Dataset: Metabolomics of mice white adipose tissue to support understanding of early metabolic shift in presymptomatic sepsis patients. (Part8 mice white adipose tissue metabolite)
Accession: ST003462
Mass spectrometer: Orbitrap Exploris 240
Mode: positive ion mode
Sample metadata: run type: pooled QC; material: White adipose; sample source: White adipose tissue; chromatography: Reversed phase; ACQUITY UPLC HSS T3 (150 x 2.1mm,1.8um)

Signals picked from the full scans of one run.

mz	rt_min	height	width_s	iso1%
281.209	8.97	1.4e5	3	-
209.190	8.97	1.3e5	24	-
221.154	8.97	1.1e5	3	-
335.165	8.97	1.1e5	3	-
332.860	8.97	9.8e4	9	-
137.096	8.97	8.2e4	11	-
97.101	8.97	8.2e4	5	-
295.227	8.97	7.6e4	5	-
446.801	8.97	7.3e4	5	-
233.211	8.98	5.9e5	4	-
359.290	8.98	3.0e5	5	-
683.294	8.98	1.7e5	12	-
115.039	8.98	1.4e5	7	-
413.266	8.98	1.1e5	9	-
277.180	8.98	1.1e5	6	-
548.504	8.98	9.7e4	12	-
200.128	8.98	8.6e4	5	-
136.990	8.98	7.7e4	8	-
661.312	8.98	7.4e4	7	-
332.331	9.00	2.6e5	5	-
255.194	9.00	8.5e4	3	-
313.310	9.00	8.2e4	7	-
193.143	9.00	8.2e4	9	-
193.122	9.00	7.6e4	10	-
129.055	9.01	4.3e5	4	-
217.143	9.01	2.9e5	9	-
111.044	9.01	2.1e5	4	-
258.279	9.01	1.6e5	5	-
190.077	9.01	9.3e4	10	-
711.505	9.01	9.2e4	7	-
221.117	9.01	8.9e4	4	-
244.191	9.01	8.0e4	9	-
399.235	9.02	5.5e5	4	23
277.237	9.02	3.3e5	4	-
115.039	9.02	1.5e5	7	-
394.280	9.02	1.4e5	3	-
415.211	9.02	9.9e4	7	-
135.117	9.02	7.8e4	5	-
226.217	9.03	1.1e5	3	-
565.567	9.03	8.9e4	11	-
285.242	9.04	8.8e5	5	19
293.209	9.04	2.5e5	5	-
87.077	9.04	1.9e5	8	-
128.107	9.04	1.0e5	7	-
654.332	9.04	9.6e4	7	-
296.258	9.04	9.1e4	3	-
427.378	9.04	7.8e4	5	-
281.912	9.04	7.6e4	4	-
294.920	9.04	7.4e4	8	-
246.863	9.04	7.2e4	3	-
275.222	9.06	7.0e5	4	-
415.248	9.06	2.5e5	6	-
659.482	9.06	2.2e5	16	78
177.127	9.06	1.6e5	24	-
399.179	9.06	1.6e5	3	-
129.054	9.06	1.6e5	3	-
398.240	9.06	1.2e5	5	-
225.185	9.06	1.2e5	18	-
557.348	9.06	1.2e5	15	-
130.086	9.06	1.1e5	14	-
275.258	9.07	7.1e5	4	-
292.285	9.07	6.8e5	4	-
392.281	9.07	6.2e5	6	19
355.215	9.07	3.8e5	4	-
406.297	9.07	3.8e5	4	-
163.112	9.07	2.8e5	4	-
410.292	9.07	1.6e5	5	-
356.248	9.07	1.5e5	3	-
135.080	9.07	1.4e5	3	-
316.284	9.07	1.3e5	3	-
239.200	9.07	1.1e5	26	-
520.333	9.07	9.7e4	25	-
719.491	9.08	6.6e5	4	41
316.321	9.08	2.6e5	3	-
727.479	9.08	2.6e5	3	-
131.070	9.08	1.9e5	6	-
422.348	9.08	1.5e5	4	-
689.493	9.08	1.1e5	9	-
357.244	9.09	5.0e5	5	-
375.255	9.09	3.5e5	5	-
411.253	9.09	1.7e5	5	-
396.240	9.09	1.3e5	4	-
538.145	9.09	1.2e5	3	-
296.899	9.09	1.1e5	18	-
543.340	9.09	1.1e5	11	-
89.071	9.09	1.0e5	22	-
364.834	9.09	1.0e5	40	-
243.195	9.09	1.0e5	20	-
99.080	9.09	9.8e4	17	-
291.195	9.09	8.9e4	13	-
579.361	9.09	8.0e4	6	-
397.237	9.11	5.7e5	6	-
394.316	9.11	1.8e5	3	-
366.865	9.11	1.2e5	15	-
211.133	9.11	1.2e5	24	-
313.330	9.11	1.1e5	13	-
238.099	9.11	1.1e5	17	-
179.107	9.11	9.6e4	16	-
297.082	9.12	8.3e5	4	18
321.167	9.12	7.1e5	4	-
689.994	9.12	9.5e4	7	-
299.062	9.13	2.7e5	5	-
592.129	9.13	2.3e5	3	-
253.143	9.13	1.3e5	13	-
129.055	9.13	1.0e5	9	-
403.233	9.13	7.0e4	8	-
363.320	9.14	8.0e5	4	25
421.323	9.14	7.3e5	3	28
345.309	9.14	1.9e5	4	-
437.297	9.14	1.6e5	3	-
344.303	9.14	1.4e5	3	-
121.101	9.14	8.6e4	5	-
253.179	9.14	8.4e4	7	-
135.117	9.14	8.0e4	6	-
154.123	9.14	7.9e4	5	-
246.862	9.14	7.3e4	7	-
376.297	9.15	9.8e4	7	-
144.066	9.15	7.9e4	8	-
325.199	9.15	7.5e4	7	-
217.068	9.16	1.1e5	8	-
290.926	9.16	7.7e4	6	-
660.486	9.17	1.4e5	11	-
277.180	9.17	9.7e4	8	-
372.892	9.17	8.7e4	8	-
197.154	9.17	7.3e4	4	-
247.227	9.18	8.1e5	7	18
264.253	9.18	8.9e4	3	-
256.235	9.18	7.3e4	3	-
98.079	9.18	7.2e4	5	-
535.335	9.18	7.1e4	6	-
423.241	9.19	5.6e5	4	25
326.378	9.19	4.1e5	3	-
467.205	9.19	2.9e5	4	-
341.266	9.19	2.0e5	3	-
445.224	9.19	1.9e5	4	-
572.437	9.19	1.8e5	6	-
350.327	9.19	1.7e5	5	-
458.181	9.19	1.6e5	3	-
237.221	9.19	1.4e5	11	-
198.185	9.19	1.0e5	23	-
311.116	9.19	1.0e5	3	-
392.287	9.19	9.0e4	5	-
699.266	9.19	8.6e4	6	-
427.267	9.20	5.2e5	5	22
484.384	9.20	2.5e5	9	-
387.274	9.20	2.4e5	5	-
528.411	9.20	2.2e5	6	-
213.185	9.20	2.1e5	7	-
195.174	9.20	1.2e5	3	-
313.236	9.20	1.0e5	8	-
308.279	9.22	5.6e5	9	20
352.306	9.22	5.5e5	9	20
335.279	9.22	5.1e5	9	22
255.232	9.22	3.6e5	13	-
361.327	9.22	1.0e5	7	-
686.440	9.22	9.1e4	6	-
128.107	9.22	7.9e4	6	-
153.127	9.22	7.6e4	6	-
396.332	9.23	3.5e5	9	25
437.374	9.23	2.3e5	3	-
267.195	9.23	1.2e5	29	-
295.226	9.23	1.0e5	9	-
99.044	9.23	8.6e4	7	-
350.947	9.23	8.0e4	5	-
188.128	9.23	7.5e4	5	-
438.378	9.24	1.3e5	6	-
667.981	9.24	9.9e4	7	-
125.096	9.24	8.6e4	6	-
300.290	9.25	1.9e5	6	-
214.216	9.25	1.7e5	7	-
226.217	9.25	1.6e5	5	-
225.148	9.25	1.0e5	20	-
244.191	9.25	8.1e4	8	-
415.210	9.26	3.1e5	6	-
372.347	9.26	2.9e5	3	-
332.261	9.26	2.0e5	3	-
317.248	9.26	1.6e5	3	-
67.054	9.26	1.1e5	4	-
103.075	9.26	9.3e4	10	-
472.780	9.26	9.2e4	19	-
318.244	9.27	5.6e5	4	-
579.404	9.27	5.2e5	3	-
301.218	9.27	4.9e5	4	-
574.449	9.27	4.6e5	3	-
95.086	9.27	4.4e5	5	-
109.101	9.27	4.2e5	6	-
323.200	9.27	3.9e5	4	-
201.185	9.27	3.6e5	4	-
306.264	9.27	3.2e5	4	-
637.468	9.27	3.2e5	11	58
215.201	9.27	2.2e5	3	-
375.146	9.27	2.2e5	3	-
123.117	9.27	2.1e5	8	-
315.234	9.27	1.9e5	3	-
337.216	9.27	1.7e5	4	-
468.308	9.27	1.7e5	3	-
377.253	9.27	1.6e5	5	-
85.101	9.27	1.5e5	20	-
408.296	9.27	1.2e5	7	-
537.536	9.27	1.0e5	10	-
288.922	9.27	9.6e4	19	-
111.080	9.27	7.9e4	11	-
89.085	9.27	7.8e4	9	-
281.912	9.27	7.6e4	7	-
363.310	9.28	7.4e5	4	24
385.293	9.28	4.1e5	5	-
310.238	9.28	3.5e5	4	-
394.353	9.28	1.5e5	5	-
645.466	9.28	1.5e5	12	56
115.039	9.28	1.4e5	13	-
786.601	9.28	1.4e5	58	-
97.101	9.28	1.1e5	22	-
564.359	9.28	1.1e5	7	-
287.149	9.28	8.7e4	15	-
191.179	9.29	9.0e5	5	16
503.205	9.29	4.2e5	4	-
233.190	9.29	3.6e5	5	-
443.267	9.29	1.4e5	3	-
181.086	9.29	1.3e5	5	-
600.698	9.29	1.1e5	10	-
327.078	9.30	8.6e4	5	-
373.306	9.31	6.9e5	3	21
239.237	9.31	9.6e4	6	-
209.190	9.32	1.1e5	7	-
179.107	9.32	9.2e4	3	-
188.128	9.32	8.5e4	6	-
139.112	9.34	1.0e5	14	-
420.319	9.34	8.5e4	5	-
285.298	9.35	8.0e4	7	-
429.319	9.36	6.7e5	4	22
387.274	9.36	6.0e5	9	24
531.257	9.36	5.1e5	4	21
87.084	9.36	2.2e5	8	-
407.337	9.36	2.0e5	3	-
438.379	9.36	1.1e5	11	-
89.071	9.36	8.8e4	11	-
131.070	9.36	7.1e4	4	-
542.324	9.37	2.2e5	3	-
183.138	9.37	8.2e4	7	-
294.920	9.37	8.1e4	14	-
484.384	9.37	7.9e4	6	-
295.226	9.38	9.5e4	8	-
193.143	9.38	8.4e4	20	-
355.285	9.39	9.0e4	5	-
395.277	9.39	8.9e4	3	-
287.269	9.39	7.2e4	5	-
623.453	9.40	1.9e5	11	-
293.209	9.40	8.6e4	5	-
253.216	9.41	2.3e5	6	-
329.280	9.41	1.5e5	3	-
763.973	9.41	1.1e5	4	-
223.169	9.41	8.5e4	8	-
193.122	9.41	7.6e4	7	-
354.270	9.41	7.5e4	7	-
221.190	9.41	7.4e4	4	-
405.285	9.42	7.9e5	5	21
390.358	9.42	4.6e5	9	-
739.606	9.42	2.5e5	6	43
402.339	9.42	2.4e5	10	-
293.173	9.42	2.3e5	4	-
473.345	9.42	2.2e5	3	-
288.217	9.42	2.0e5	3	-
282.279	9.42	1.9e5	7	-
741.458	9.42	1.8e5	8	87
443.241	9.42	1.3e5	6	-
137.096	9.42	1.1e5	42	-
482.405	9.42	8.6e4	9	-
271.190	9.43	4.4e5	4	-
719.445	9.43	2.8e5	7	88
413.251	9.43	1.3e5	3	-
408.296	9.43	1.0e5	3	-
416.354	9.43	1.0e5	7	-
88.022	9.43	7.8e4	3	-
380.301	9.43	7.7e4	8	-
421.309	9.43	7.2e4	5	-
697.432	9.45	4.7e5	7	67
364.227	9.45	2.1e5	7	-
344.226	9.46	3.4e5	9	-
393.309	9.46	2.8e5	3	-
267.268	9.46	2.5e5	12	-
349.181	9.46	1.1e5	5	-
153.127	9.46	7.3e4	5	-
675.419	9.47	6.6e5	5	82
115.038	9.47	1.3e5	11	-
445.171	9.47	8.8e4	3	-
615.456	9.48	2.8e5	14	63
623.955	9.48	1.0e5	11	-
253.142	9.48	8.6e4	6	-
214.217	9.49	1.4e5	3	-
409.329	9.49	1.3e5	19	-
332.860	9.49	9.5e4	3	-
654.332	9.49	8.6e4	14	-
113.096	9.49	8.0e4	7	-
183.174	9.50	9.2e4	7	-
215.126	9.50	7.1e4	6	-
151.112	9.51	9.3e4	39	-
296.899	9.51	9.1e4	18	-
143.070	9.51	8.5e4	15	-
579.361	9.51	8.4e4	5	-
660.489	9.52	1.6e5	3	-
129.055	9.52	9.8e4	101	-
616.462	9.53	2.3e5	5	-
243.195	9.53	8.2e4	9	-
269.209	9.54	2.7e5	5	-
572.437	9.54	2.4e5	3	-
361.222	9.54	2.0e5	4	-
601.439	9.54	1.9e5	12	71
199.133	9.54	8.6e4	8	-
99.044	9.54	8.4e4	12	-
337.271	9.54	8.2e4	7	-
425.215	9.55	8.8e5	4	25
264.253	9.55	2.5e5	3	-
280.225	9.55	2.0e5	6	-
85.101	9.55	1.0e5	3	-
253.180	9.55	8.7e4	5	-
441.298	9.55	7.9e4	5	-
472.781	9.55	7.3e4	13	-
528.411	9.57	2.6e5	5	-
484.384	9.57	2.4e5	5	-
434.277	9.57	1.2e5	9	-
350.947	9.57	7.9e4	13	-
440.358	9.58	3.1e5	4	-
579.426	9.58	1.8e5	16	-
249.206	9.58	9.4e4	7	-
680.425	9.59	7.5e5	4	32
600.468	9.59	6.1e5	4	34
284.331	9.59	6.0e5	6	21
308.280	9.59	4.1e5	5	-
396.332	9.59	2.9e5	5	-
335.279	9.59	2.5e5	4	-
352.306	9.59	2.2e5	4	-
408.253	9.59	1.8e5	8	-
513.322	9.59	1.1e5	43	-
516.306	9.59	1.1e5	3	-
323.916	9.59	7.9e4	4	-
86.060	9.59	7.8e4	7	-
936.568	9.60	5.3e5	7	59
433.274	9.60	4.1e5	9	-
89.071	9.60	1.2e5	7	-
468.788	9.60	1.2e5	6	85
172.170	9.60	9.0e4	4	-
267.232	9.60	8.4e4	20	-
330.337	9.61	5.8e5	4	-
149.961	9.61	1.0e5	21	-
235.206	9.61	9.8e4	5	-
892.542	9.62	7.7e5	9	54
724.451	9.62	4.7e5	4	33
644.494	9.62	2.1e5	4	-
341.172	9.62	1.9e5	4	-
320.243	9.62	1.6e5	5	-
579.928	9.62	1.2e5	9	-
280.263	9.62	1.1e5	5	-
105.070	9.62	9.0e4	5	-
433.776	9.63	2.2e5	9	-
298.274	9.63	1.3e5	5	-
296.899	9.63	9.3e4	32	-
174.962	9.63	8.5e4	4	-
241.216	9.64	2.0e5	7	-
768.478	9.64	1.7e5	3	-
688.521	9.64	1.3e5	3	-
387.274	9.65	2.2e5	6	-
452.280	9.65	1.7e5	9	-
223.169	9.65	9.2e4	16	-
405.285	9.66	8.5e5	5	24
375.290	9.66	5.0e5	4	41
298.347	9.66	1.4e5	6	-
443.241	9.66	9.9e4	3	-
200.128	9.66	9.3e4	99	-
355.286	9.66	9.1e4	3	-
327.078	9.66	8.9e4	75	-
257.247	9.66	8.9e4	29	-
268.227	9.66	8.4e4	5	-
489.315	9.66	7.9e4	10	-
231.159	9.68	7.8e5	5	13
199.133	9.68	2.3e5	5	-
325.178	9.68	1.9e5	7	-
139.112	9.68	1.9e5	7	-
89.085	9.68	8.5e4	43	-
318.264	9.69	4.6e5	7	-
593.442	9.69	2.7e5	21	-
227.164	9.69	1.9e5	9	-
121.101	9.69	1.2e5	21	-
438.379	9.69	9.3e4	10	-
237.221	9.69	8.4e4	4	-
213.160	9.69	7.3e4	8	-
85.101	9.69	7.2e4	6	-
397.304	9.70	3.9e5	5	43
496.306	9.70	2.6e5	10	-
301.216	9.70	1.8e5	3	-
188.128	9.70	9.5e4	15	-
290.926	9.70	7.6e4	18	-
419.316	9.71	5.5e5	6	-
419.818	9.71	1.3e5	3	-
88.022	9.71	8.5e4	13	-
528.768	9.71	8.1e4	22	-
628.385	9.72	8.1e5	9	34
441.330	9.72	1.9e5	3	-
593.944	9.72	1.6e5	22	48
359.243	9.72	1.1e5	53	-
71.049	9.72	1.1e5	3	-
